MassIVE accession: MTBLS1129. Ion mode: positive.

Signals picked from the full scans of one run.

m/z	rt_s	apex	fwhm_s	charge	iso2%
107.048	114	2.4e3	3	-	-
491.582	115	4.3e3	2	-	-
281.113	115	3.8e3	2	-	-
439.595	115	3.6e3	2	-	-
363.551	115	2.6e3	2	-	-
510.560	115	2.3e3	2	-	-
306.051	116	6.1e3	2	2	-
573.149	116	3.5e3	2	-	-
315.055	116	2.3e3	2	-	-
367.151	116	1.8e4	3	1	-
336.071	116	7.8e3	2	-	-
396.706	116	6.3e3	2	2	-
459.063	116	2.6e3	3	-	-
367.147	116	1.7e4	3	1	-
385.716	116	8.0e3	2	2	-
440.088	116	3.9e3	3	2	-
244.165	116	3.6e3	2	-	-
407.697	116	2.7e3	2	-	-
216.089	116	2.3e3	4	-	-
440.967	117	4.6e3	2	2	-
323.069	117	4.0e3	2	-	-
441.215	117	3.7e3	2	2	-
587.615	117	3.2e3	2	-	-
295.152	117	6.2e3	2	1	-
401.213	117	3.0e3	2	-	-
145.002	117	2.9e3	6	-	-
189.960	117	2.6e3	19	-	-
499.115	117	2.5e3	1	-	-
262.083	118	1.0e4	3	1	-
489.235	118	4.1e3	3	-	-
136.062	118	1.3e4	3	-	-
231.907	118	4.4e3	5	-	-
299.080	118	4.1e3	2	-	-
116.052	118	2.9e3	15	-	-
459.555	118	2.8e3	2	-	-
147.035	118	2.7e3	6	-	-
342.167	118	2.5e3	2	-	-
612.074	118	2.4e3	3	-	-
574.127	118	1.7e4	2	1	-
306.542	118	8.0e3	2	-	-
